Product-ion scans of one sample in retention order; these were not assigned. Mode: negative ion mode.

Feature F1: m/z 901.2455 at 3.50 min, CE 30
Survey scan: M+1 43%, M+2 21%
{"peaks": [[305.0706, 100], [305.1771, 3]]}

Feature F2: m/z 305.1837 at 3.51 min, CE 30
{"peaks": [[119.0499, 2], [135.0812, 13], [147.0814, 29], [151.1125, 3], [163.1122, 4], [165.0930, 7], [181.1235, 5], [207.1028, 2], [225.1135, 100], [225.1963, 3]]}

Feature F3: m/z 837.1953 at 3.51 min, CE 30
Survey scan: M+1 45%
{"peaks": [[305.0698, 100], [339.0517, 4], [564.1021, 2]]}

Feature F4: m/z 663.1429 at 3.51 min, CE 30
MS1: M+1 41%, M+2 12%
{"peaks": [[223.9565, 3], [225.1137, 6], [305.0702, 100], [355.0842, 5], [385.0917, 8], [475.1258, 7], [595.1687, 23]]}

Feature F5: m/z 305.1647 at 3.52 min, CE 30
{"peaks": [[119.0500, 2], [135.0810, 16], [145.0656, 2], [147.0813, 32], [163.1119, 6], [165.0918, 7], [181.1226, 5], [207.1035, 5], [225.1133, 100]]}

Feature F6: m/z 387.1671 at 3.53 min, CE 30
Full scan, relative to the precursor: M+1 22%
{"peaks": [[163.1115, 100]]}

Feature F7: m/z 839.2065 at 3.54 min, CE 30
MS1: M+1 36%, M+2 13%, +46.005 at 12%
{"peaks": [[225.1146, 3], [305.0702, 100], [305.1653, 3], [306.0739, 4], [307.0658, 6]]}

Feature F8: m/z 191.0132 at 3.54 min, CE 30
{"peaks": [[127.0397, 100]]}

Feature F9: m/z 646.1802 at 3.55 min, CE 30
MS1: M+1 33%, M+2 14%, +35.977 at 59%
{"peaks": [[191.0574, 29], [230.0810, 9], [246.0765, 100], [274.0720, 70], [292.0823, 73], [353.0858, 10]]}

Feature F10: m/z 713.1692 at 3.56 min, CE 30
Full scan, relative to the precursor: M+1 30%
{"peaks": [[191.0556, 100], [192.0607, 26], [193.0625, 18], [305.0705, 12], [353.0886, 33], [355.0938, 13], [375.0719, 20], [407.0065, 22]]}

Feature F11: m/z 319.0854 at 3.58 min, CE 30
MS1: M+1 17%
{"peaks": [[153.3850, 100]]}

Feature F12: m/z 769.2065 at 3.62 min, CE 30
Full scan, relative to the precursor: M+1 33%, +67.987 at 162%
{"peaks": [[157.0155, 21], [199.0249, 100], [217.0354, 62], [259.0464, 26], [345.0820, 40], [363.0951, 19], [387.0928, 40], [751.1959, 43], [769.2084, 26]]}

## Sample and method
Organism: Ipomoea batatas
Mass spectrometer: Shimadzu LCMS-9030
Study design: Leaf metabolite profiles of four sweet potato cultivars grown in a randomized block trial in South Africa were compared by untargeted LC-MS. The aim was to find biochemical differences between cultivars.
Method: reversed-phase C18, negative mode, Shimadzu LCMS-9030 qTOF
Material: leaves
Extract: 80% methanol
Strain: Blesbok
This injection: number: 3
Title: Metabolomic profiles of sweet potato (Ipomoea batatas) cultivars: Insights into biochemical differences
Repository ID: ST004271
